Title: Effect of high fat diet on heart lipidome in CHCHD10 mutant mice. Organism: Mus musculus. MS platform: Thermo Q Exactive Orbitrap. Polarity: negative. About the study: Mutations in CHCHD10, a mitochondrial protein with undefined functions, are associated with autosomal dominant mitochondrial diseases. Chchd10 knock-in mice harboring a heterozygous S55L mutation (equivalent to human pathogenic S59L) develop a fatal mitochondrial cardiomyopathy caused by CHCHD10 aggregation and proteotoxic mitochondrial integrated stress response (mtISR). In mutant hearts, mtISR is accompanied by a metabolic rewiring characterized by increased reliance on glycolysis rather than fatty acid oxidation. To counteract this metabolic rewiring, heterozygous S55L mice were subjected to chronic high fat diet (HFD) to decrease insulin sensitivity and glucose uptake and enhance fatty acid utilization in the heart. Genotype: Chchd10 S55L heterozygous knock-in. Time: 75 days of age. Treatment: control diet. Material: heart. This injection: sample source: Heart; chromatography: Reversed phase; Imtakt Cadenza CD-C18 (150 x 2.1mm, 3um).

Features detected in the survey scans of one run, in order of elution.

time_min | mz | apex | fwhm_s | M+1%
19.03 | 214.4056 | 5.5e4 | 8 | -
19.04 | 1233.7332 | 4.3e5 | 10 | 67
19.04 | 886.5792 | 2.1e5 | 6 | -
19.04 | 1567.1522 | 1.7e5 | 6 | -
19.04 | 940.5669 | 1.4e5 | 7 | -
19.06 | 1584.9340 | 5.5e5 | 8 | 85
19.06 | 846.6156 | 3.2e5 | 8 | -
19.06 | 835.5818 | 1.7e5 | 5 | -
19.06 | 576.5421 | 1.3e5 | 8 | -
19.08 | 814.5964 | 5.3e5 | 10 | 42
19.08 | 828.5751 | 2.1e5 | 22 | 48
19.10 | 756.5527 | 2.6e5 | 11 | -
19.10 | 1532.0644 | 1.9e5 | 8 | 95
19.10 | 894.6189 | 1.7e5 | 11 | -
19.10 | 1460.0729 | 1.6e5 | 8 | 62
19.10 | 1566.1487 | 1.6e5 | 9 | -
19.12 | 872.4974 | 4.0e5 | 11 | 54
19.12 | 827.5131 | 2.9e5 | 17 | -
19.12 | 1516.1334 | 2.3e5 | 6 | 115
19.12 | 841.6445 | 2.3e5 | 9 | -
19.12 | 800.4959 | 1.6e5 | 6 | -
19.14 | 805.5346 | 5.7e5 | 7 | 55
19.14 | 826.4985 | 4.3e5 | 13 | -
19.14 | 242.1759 | 5.1e4 | 7 | -
19.16 | 1280.0509 | 5.6e5 | 7 | 87
19.16 | 743.0774 | 4.2e5 | 14 | 40
19.16 | 536.5036 | 3.3e5 | 8 | -
19.16 | 890.4697 | 1.8e5 | 13 | -
19.16 | 235.8724 | 9.5e4 | 10 | -
19.16 | 235.8667 | 8.0e4 | 11 | -
19.18 | 1542.0822 | 5.4e5 | 11 | 73
19.18 | 650.4991 | 4.1e5 | 11 | 46
19.18 | 742.0060 | 4.1e5 | 11 | 47
19.18 | 743.0592 | 3.5e5 | 11 | -
19.18 | 1558.9201 | 3.3e5 | 9 | 92
19.18 | 929.4753 | 3.0e5 | 13 | 60
19.18 | 929.6225 | 2.9e5 | 15 | 71
19.18 | 744.6151 | 2.8e5 | 9 | -
19.18 | 234.9778 | 4.4e4 | 9 | -
19.20 | 712.5291 | 4.4e5 | 9 | -
19.20 | 742.4306 | 3.2e5 | 11 | -
19.20 | 1561.1374 | 2.3e5 | 11 | -
19.20 | 1312.0557 | 2.0e5 | 7 | 94
19.20 | 1586.1515 | 2.0e5 | 13 | -
19.20 | 840.5126 | 1.6e5 | 15 | -
19.22 | 1462.1215 | 3.2e5 | 10 | 89
19.22 | 279.2325 | 1.6e5 | 8 | -
19.22 | 1566.0874 | 1.5e5 | 7 | -
19.22 | 453.2869 | 6.8e4 | 5 | -
19.24 | 1540.0729 | 2.6e5 | 10 | 125
19.24 | 867.5953 | 2.5e5 | 14 | -
19.24 | 1502.1096 | 2.5e5 | 14 | 83
19.24 | 813.5381 | 2.3e5 | 15 | -
19.24 | 1548.0977 | 2.1e5 | 9 | 112
19.24 | 634.8813 | 2.0e5 | 12 | -
19.24 | 773.9755 | 1.4e5 | 8 | -
19.24 | 730.5758 | 1.1e5 | 9 | -
19.26 | 754.5379 | 3.1e5 | 9 | 54
19.26 | 713.5342 | 1.9e5 | 8 | -
19.26 | 961.6278 | 1.6e5 | 5 | -
19.27 | 1560.1332 | 2.2e5 | 9 | -
19.27 | 650.9502 | 9.7e4 | 7 | -
19.29 | 915.5994 | 4.1e5 | 10 | 56
19.29 | 859.5208 | 2.5e5 | 8 | -
19.29 | 1562.1423 | 2.0e5 | 14 | 79
19.29 | 878.5158 | 1.8e5 | 16 | 43
19.29 | 1237.8111 | 1.8e5 | 6 | 68
19.29 | 592.5290 | 1.6e5 | 7 | -
19.29 | 904.5033 | 1.2e5 | 8 | -
19.29 | 1575.1543 | 1.2e5 | 5 | -
19.29 | 932.6363 | 1.0e5 | 6 | -
19.29 | 765.5281 | 9.7e4 | 10 | -
19.29 | 297.2433 | 7.5e4 | 7 | -
19.31 | 676.5121 | 2.4e5 | 6 | 48
19.31 | 861.5976 | 1.9e5 | 6 | 65
19.31 | 822.6039 | 1.7e5 | 9 | -
19.31 | 695.9947 | 1.7e5 | 18 | -
19.31 | 858.5256 | 1.4e5 | 15 | -
19.31 | 570.5105 | 8.6e4 | 7 | -
19.31 | 836.5774 | 6.5e4 | 6 | -
19.33 | 598.4978 | 4.3e5 | 9 | -
19.33 | 865.5794 | 3.9e5 | 16 | -
19.33 | 899.6158 | 3.6e5 | 9 | 49
19.33 | 866.6291 | 3.4e5 | 12 | 57
19.33 | 872.5953 | 3.0e5 | 10 | -
19.33 | 821.5661 | 1.8e5 | 7 | 72
19.33 | 834.5765 | 9.8e4 | 8 | -
19.33 | 1166.9896 | 8.6e4 | 21 | -
19.33 | 786.5290 | 8.5e4 | 9 | -
19.33 | 842.6509 | 7.9e4 | 6 | -
19.35 | 912.5940 | 2.5e5 | 9 | 75
19.35 | 1566.9652 | 1.2e5 | 8 | -
19.35 | 630.5147 | 7.2e4 | 8 | -
19.37 | 924.5956 | 5.7e5 | 13 | 70
19.37 | 873.5978 | 4.8e5 | 14 | 67
19.37 | 1568.1012 | 4.2e5 | 10 | 121
19.37 | 1209.7345 | 2.9e5 | 13 | 53
19.37 | 1592.1678 | 1.5e5 | 7 | 97
19.37 | 852.5776 | 9.1e4 | 8 | -
19.37 | 562.5190 | 8.3e4 | 7 | -
